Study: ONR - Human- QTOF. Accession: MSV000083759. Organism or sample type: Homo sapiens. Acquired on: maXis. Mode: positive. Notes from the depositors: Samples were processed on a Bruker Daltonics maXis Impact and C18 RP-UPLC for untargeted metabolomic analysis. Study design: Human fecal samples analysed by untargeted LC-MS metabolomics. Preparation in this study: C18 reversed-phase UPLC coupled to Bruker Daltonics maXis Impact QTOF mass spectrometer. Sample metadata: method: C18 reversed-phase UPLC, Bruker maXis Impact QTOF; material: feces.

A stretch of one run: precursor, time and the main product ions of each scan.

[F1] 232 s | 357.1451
peak_list <- data.frame(mz = c(357.1458, 355.1758, 181.0491, 227.0814, 355.2058, 137.0571, 162.0654, 121.0631, 151.0372, 339.1366),
  y = c(100, 26, 23, 18, 16, 12, 11, 9, 9, 7))

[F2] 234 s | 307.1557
peak_list <- data.frame(mz = c(164.0692, 136.0746, 307.1513, 138.0899, 289.1399, 124.0729, 152.0702, 305.1352, 182.0792, 165.0723),
  y = c(100, 63, 59, 37, 15, 8, 8, 7, 6, 6))

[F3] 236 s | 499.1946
peak_list <- data.frame(mz = c(499.1941, 267.1564, 181.0486, 497.2690, 253.1396, 497.2377, 268.1580, 199.0571, 496.2594, 137.0578),
  y = c(100, 33, 32, 10, 9, 6, 5, 3, 3, 2))

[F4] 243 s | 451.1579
peak_list <- data.frame(mz = c(451.1575, 449.2128, 435.2359, 435.2656, 137.0593, 317.0839, 185.0803, 253.1389, 237.0289, 243.0712),
  y = c(100, 5, 3, 3, 2, 2, 2, 2, 1, 1))

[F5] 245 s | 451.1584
peak_list <- data.frame(mz = c(451.1581, 449.2140, 265.1410, 435.2309, 137.0603, 433.2233, 267.1569, 435.2717, 431.2057, 245.0703),
  y = c(100, 39, 16, 15, 11, 11, 11, 11, 10, 9))

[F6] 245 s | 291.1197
peak_list <- data.frame(mz = c(291.1192, 245.0695, 227.0590, 263.0774, 123.0431, 107.0854, 147.0800, 211.0900, 119.0835, 109.0649),
  y = c(100, 9, 7, 7, 6, 5, 5, 5, 5, 4))

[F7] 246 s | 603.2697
peak_list <- data.frame(mz = c(415.1638, 245.0688, 263.0795, 227.0579, 416.1676, 246.0725, 181.0487, 417.1683, 433.1743, 264.0833),
  y = c(100, 40, 39, 24, 21, 4, 4, 4, 4, 4))

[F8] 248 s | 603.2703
peak_list <- data.frame(mz = c(415.1644, 263.0801, 245.0687, 307.1518, 227.0588, 416.1684, 181.0484, 233.0757, 395.2067, 323.1461),
  y = c(100, 72, 63, 50, 48, 20, 18, 15, 14, 11))

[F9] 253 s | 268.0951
peak_list <- data.frame(mz = c(249.1442, 125.0581, 204.1026, 131.0826, 150.0896, 149.0920, 209.1171, 97.0648, 91.0545, 107.0492),
  y = c(100, 74, 57, 51, 48, 41, 40, 38, 34, 33))

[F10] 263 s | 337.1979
peak_list <- data.frame(mz = c(335.1820, 337.1989, 251.1251, 221.0779, 217.0696, 257.1276, 317.1730, 155.0668, 319.1537, 277.1055),
  y = c(100, 36, 14, 9, 8, 6, 5, 4, 4, 3))

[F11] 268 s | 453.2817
peak_list <- data.frame(mz = c(453.2823, 451.2325, 451.2637, 330.1815, 433.2155, 435.2662, 450.2248, 450.2460, 433.2567, 271.1427),
  y = c(100, 41, 41, 6, 3, 3, 3, 2, 2, 2))

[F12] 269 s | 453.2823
peak_list <- data.frame(mz = c(453.2816, 451.2649, 451.2322, 330.1813, 435.2699, 433.2570, 271.1436, 450.2189, 450.2555, 433.2225),
  y = c(100, 50, 44, 8, 4, 4, 3, 3, 3, 2))

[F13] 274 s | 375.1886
peak_list <- data.frame(mz = c(375.1864, 204.0613, 151.0389, 263.1250, 373.1696, 148.0709, 373.1242, 295.0969, 107.0861, 137.0592),
  y = c(100, 98, 12, 11, 10, 10, 8, 8, 7, 6))

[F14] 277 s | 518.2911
peak_list <- data.frame(mz = c(398.3418, 518.2903, 399.3441, 400.3481),
  y = c(100, 54, 33, 3))

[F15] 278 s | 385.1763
peak_list <- data.frame(mz = c(385.1761, 383.2431, 383.2038, 382.2574, 290.2089, 291.2129, 255.1140, 163.1103, 123.0387, 365.1944),
  y = c(100, 83, 50, 31, 29, 20, 17, 9, 8, 7))

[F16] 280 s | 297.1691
peak_list <- data.frame(mz = c(285.1589, 211.1232, 164.0693, 225.1374, 211.0744, 212.1281, 126.0901, 83.0847, 286.1625, 270.1359),
  y = c(100, 36, 35, 28, 28, 27, 22, 21, 21, 21))

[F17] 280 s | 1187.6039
peak_list <- data.frame(mz = c(593.3342, 594.3366, 595.3465, 596.3511, 469.2566, 468.2507, 591.3182, 344.1733, 592.3221),
  y = c(100, 38, 24, 7, 6, 5, 4, 3, 2))

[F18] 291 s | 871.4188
peak_list <- data.frame(mz = c(871.4160, 593.3351, 869.4016, 748.3352, 684.3784, 468.2474, 305.0708, 594.3340, 685.3783, 749.3398),
  y = c(100, 47, 35, 34, 33, 32, 23, 21, 19, 16))

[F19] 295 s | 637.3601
peak_list <- data.frame(mz = c(635.3698, 335.1816, 466.2325, 440.1464, 387.1926, 336.1867, 593.3284, 467.2339, 591.3167, 468.2512),
  y = c(100, 94, 81, 33, 30, 28, 28, 27, 23, 20))

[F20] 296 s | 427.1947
peak_list <- data.frame(mz = c(427.1932, 425.2145, 425.2486, 209.0776, 351.2130, 424.2372, 133.0998, 111.0800, 139.0737, 123.0791),
  y = c(100, 50, 38, 25, 13, 11, 7, 7, 5, 5))

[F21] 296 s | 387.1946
peak_list <- data.frame(mz = c(387.1900, 83.0851, 125.0953, 111.0799, 121.1001, 385.2180, 97.0636, 123.0787, 173.1318, 147.1157),
  y = c(100, 48, 36, 32, 31, 31, 30, 29, 28, 27))

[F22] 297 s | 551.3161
peak_list <- data.frame(mz = c(551.3181, 549.3016, 181.0488, 435.2358, 335.1830, 535.3228, 493.2738, 548.3290, 548.2909, 533.3107),
  y = c(100, 62, 9, 9, 7, 7, 7, 6, 5, 5))

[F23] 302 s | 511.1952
peak_list <- data.frame(mz = c(509.2746, 511.1951, 508.2934, 508.2629, 165.0887, 493.2394, 209.1157, 453.2448, 333.1095, 149.0947),
  y = c(100, 71, 27, 19, 13, 10, 9, 9, 8, 8))

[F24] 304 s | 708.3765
peak_list <- data.frame(mz = c(708.3757, 458.2071, 459.2135, 706.3599, 584.2998, 585.3066, 511.2702, 460.2176, 524.2795, 583.2902),
  y = c(100, 69, 43, 41, 23, 21, 16, 12, 11, 10))

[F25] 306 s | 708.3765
peak_list <- data.frame(mz = c(458.2083, 708.3771, 706.3611, 459.2130, 585.3073, 584.2993, 460.2197, 586.3110, 511.2702, 524.2793),
  y = c(100, 76, 57, 47, 32, 19, 15, 15, 12, 10))

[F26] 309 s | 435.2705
peak_list <- data.frame(mz = c(144.0432, 435.2717, 433.2548, 433.2213, 145.0464, 319.1506, 309.1235, 335.1823, 291.1135, 166.0843),
  y = c(100, 82, 12, 11, 9, 9, 8, 5, 4, 4))

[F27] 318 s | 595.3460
peak_list <- data.frame(mz = c(595.3479, 593.3317, 479.2606, 470.2677, 592.3220, 379.2112, 344.1731, 537.3046, 345.1805, 381.2243),
  y = c(100, 96, 16, 16, 13, 12, 9, 8, 8, 8))

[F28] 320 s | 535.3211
peak_list <- data.frame(mz = c(535.3229, 533.3053, 533.2773, 419.2409, 419.2044, 477.2811, 517.3104, 249.1453, 379.2082, 532.3002),
  y = c(100, 43, 36, 9, 8, 6, 5, 4, 4, 4))

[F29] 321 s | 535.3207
peak_list <- data.frame(mz = c(535.3231, 533.3058, 419.2430, 419.2050, 335.1824, 377.1908, 517.3096, 177.0552, 309.1672, 532.3033),
  y = c(100, 42, 10, 6, 5, 5, 4, 4, 4, 4))

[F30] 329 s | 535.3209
peak_list <- data.frame(mz = c(535.3232, 533.3066, 309.1678, 517.3154, 419.2036, 177.0535, 379.2117, 335.1784, 477.2827, 419.2415),
  y = c(100, 52, 7, 7, 5, 5, 4, 4, 3, 3))

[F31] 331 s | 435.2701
peak_list <- data.frame(mz = c(435.2703, 433.2554, 433.2218, 227.1268, 249.1455, 417.2622, 309.1218, 107.0830, 389.2281, 419.2461),
  y = c(100, 65, 49, 7, 5, 5, 4, 4, 3, 3))

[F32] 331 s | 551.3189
peak_list <- data.frame(mz = c(549.3055, 551.3210, 549.3732, 335.1814, 290.2121, 308.2205, 548.3608, 548.2978, 333.1660, 245.1389),
  y = c(100, 89, 66, 22, 21, 15, 13, 12, 10, 9))

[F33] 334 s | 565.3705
peak_list <- data.frame(mz = c(565.3712, 563.3553, 562.3439, 449.2881, 447.2736, 251.1240, 505.3145, 207.0999, 545.3442, 349.1609),
  y = c(100, 79, 9, 4, 3, 2, 2, 2, 2, 2))

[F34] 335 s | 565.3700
peak_list <- data.frame(mz = c(565.3704, 563.3539, 562.3413, 251.1260, 449.2831, 505.3116, 447.2731, 249.1467, 306.2040, 507.3280),
  y = c(100, 86, 8, 4, 3, 2, 2, 2, 2, 2))

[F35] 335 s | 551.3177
peak_list <- data.frame(mz = c(549.3735, 549.3046, 551.3184, 290.2120, 335.1824, 548.3647, 382.2607, 291.2137, 548.2954, 125.0951),
  y = c(100, 84, 80, 49, 28, 22, 15, 13, 11, 9))

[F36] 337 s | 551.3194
peak_list <- data.frame(mz = c(549.3066, 549.3721, 551.3214, 548.3625, 335.1824, 290.2109, 548.3018, 433.2245, 165.0885, 349.1981),
  y = c(100, 94, 81, 21, 20, 14, 11, 9, 8, 8))

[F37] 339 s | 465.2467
peak_list <- data.frame(mz = c(463.2671, 465.2454, 249.1086, 462.3260, 305.1355, 462.2532, 405.2254, 125.0952, 109.0643, 165.0871),
  y = c(100, 89, 35, 33, 12, 10, 10, 9, 7, 7))

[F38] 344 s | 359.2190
peak_list <- data.frame(mz = c(359.2190, 109.1002, 95.0853, 119.0843, 149.0223, 105.0686, 107.0481, 117.0667, 149.0584, 167.1088),
  y = c(100, 13, 11, 10, 9, 8, 8, 7, 7, 7))

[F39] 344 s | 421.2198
peak_list <- data.frame(mz = c(419.2406, 421.2256, 233.1134, 418.2644, 403.2781, 418.2274, 131.0840, 157.0979, 251.1225, 211.0909),
  y = c(100, 26, 12, 5, 4, 4, 4, 3, 3, 3))

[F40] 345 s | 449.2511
peak_list <- data.frame(mz = c(449.2523, 447.2703, 447.2390, 261.1460, 433.2545, 107.0844, 446.2567, 193.1196, 333.2045, 429.2275),
  y = c(100, 92, 62, 16, 16, 11, 10, 9, 8, 8))

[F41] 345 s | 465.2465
peak_list <- data.frame(mz = c(463.2650, 465.2464, 462.2504, 133.1012, 445.2509, 405.2226, 125.0932, 107.0838, 462.2906, 305.1366),
  y = c(100, 63, 14, 9, 9, 7, 7, 7, 7, 7))

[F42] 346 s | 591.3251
peak_list <- data.frame(mz = c(591.3181, 589.3069, 245.1370, 227.1267, 379.2058, 377.1930, 477.2437, 335.1831, 535.2865, 125.0947),
  y = c(100, 49, 24, 20, 19, 18, 17, 13, 13, 12))

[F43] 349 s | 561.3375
peak_list <- data.frame(mz = c(561.3400, 559.3248, 227.1270, 213.1117, 447.2717, 505.3134, 383.2071, 157.0857, 363.2125, 401.2208),
  y = c(100, 38, 22, 18, 15, 12, 8, 8, 7, 7))

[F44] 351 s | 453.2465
peak_list <- data.frame(mz = c(451.2662, 453.2460, 433.2587, 450.2571, 450.2863, 399.3267, 147.1151, 161.1322, 255.2092, 107.0840),
  y = c(100, 60, 11, 9, 9, 8, 8, 6, 6, 6))

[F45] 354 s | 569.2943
peak_list <- data.frame(mz = c(569.2943, 566.3760, 567.3687, 567.3104, 381.1882, 395.2056, 251.1251, 409.2192, 409.1887, 227.1278),
  y = c(100, 57, 21, 18, 11, 8, 8, 8, 8, 7))

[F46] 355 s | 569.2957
peak_list <- data.frame(mz = c(566.3741, 569.2949, 567.3163, 567.3562, 381.1891, 251.1251, 125.0947, 245.1382, 227.1269, 149.0962),
  y = c(100, 89, 38, 37, 19, 16, 10, 10, 9, 5))

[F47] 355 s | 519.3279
peak_list <- data.frame(mz = c(519.3278, 517.3124, 517.2794, 403.2102, 461.2534, 319.1515, 501.3141, 419.2418, 516.3046, 125.0938),
  y = c(100, 27, 24, 8, 5, 3, 3, 3, 3, 2))

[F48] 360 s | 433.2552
peak_list <- data.frame(mz = c(433.2565, 431.2397, 431.2747, 217.0832, 233.1153, 225.1059, 175.0723, 159.1174, 125.0956, 149.0955),
  y = c(100, 19, 7, 6, 4, 3, 3, 3, 3, 3))

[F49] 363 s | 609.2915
peak_list <- data.frame(mz = c(609.2900, 607.3453, 607.3128, 209.0779, 423.1994, 435.1989, 421.1856, 606.3696, 606.3385, 125.0953),
  y = c(100, 18, 16, 16, 14, 11, 9, 6, 6, 4))

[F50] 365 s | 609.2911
peak_list <- data.frame(mz = c(609.2922, 607.3430, 607.3741, 606.3683, 606.3251, 421.1795, 227.1259, 427.2294, 171.1003, 125.0940),
  y = c(100, 53, 46, 22, 22, 14, 9, 9, 7, 7))

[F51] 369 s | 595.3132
peak_list <- data.frame(mz = c(595.3103, 593.3326, 209.0773, 407.2058, 409.2208, 435.2012, 592.3550, 592.3124, 377.1949, 227.1263),
  y = c(100, 26, 16, 12, 11, 8, 5, 5, 4, 4))

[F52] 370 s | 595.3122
peak_list <- data.frame(mz = c(595.3102, 593.3315, 409.2218, 209.0782, 407.2033, 592.3165, 592.3486, 377.1952, 435.1998, 379.2071),
  y = c(100, 51, 12, 12, 10, 9, 8, 7, 7, 5))

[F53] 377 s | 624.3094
peak_list <- data.frame(mz = c(622.0302, 624.3113, 540.0064, 621.3615, 435.2002, 437.2146, 209.0784, 477.9915, 558.0162, 622.3704),
  y = c(100, 12, 11, 7, 6, 6, 5, 4, 4, 2))

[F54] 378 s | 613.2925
peak_list <- data.frame(mz = c(611.3403, 425.1850, 613.3015, 227.1267, 453.1799, 610.3359, 426.1884, 301.0925, 171.1013, 263.0805),
  y = c(100, 70, 56, 38, 24, 18, 17, 16, 14, 14))

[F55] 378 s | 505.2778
peak_list <- data.frame(mz = c(317.1717, 503.2982, 505.2778, 318.1765, 319.1819, 502.2878, 363.2124, 211.0943, 125.0959, 147.1165),
  y = c(100, 64, 61, 20, 5, 5, 4, 3, 3, 3))

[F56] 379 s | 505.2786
peak_list <- data.frame(mz = c(317.1721, 503.2991, 505.2777, 318.1753, 502.2847, 363.2155, 109.1027, 502.3213, 145.1005, 211.0935),
  y = c(100, 97, 62, 18, 6, 5, 5, 5, 4, 4))

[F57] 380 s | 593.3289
peak_list <- data.frame(mz = c(593.3315, 591.3438, 590.3455, 227.1268, 409.2183, 125.0954, 171.0996, 437.2118, 377.1918, 379.2079),
  y = c(100, 70, 19, 18, 14, 10, 8, 8, 8, 8))

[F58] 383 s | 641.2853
peak_list <- data.frame(mz = c(641.2866, 453.1789, 227.1268, 471.1904, 454.1832, 263.0789, 639.3406, 245.0679, 415.1653, 227.0583),
  y = c(100, 92, 78, 33, 26, 22, 19, 17, 13, 13))

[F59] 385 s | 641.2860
peak_list <- data.frame(mz = c(641.2866, 227.1269, 453.1822, 639.3463, 638.3489, 471.1879, 245.0699, 263.0804, 125.0945, 209.1159),
  y = c(100, 94, 88, 74, 35, 27, 19, 19, 16, 16))

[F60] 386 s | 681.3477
peak_list <- data.frame(mz = c(681.3475, 493.2414, 679.3805, 437.2158, 267.1199, 494.2454, 678.3906, 227.1266, 211.0939, 125.0944),
  y = c(100, 12, 9, 8, 7, 5, 4, 3, 3, 3))
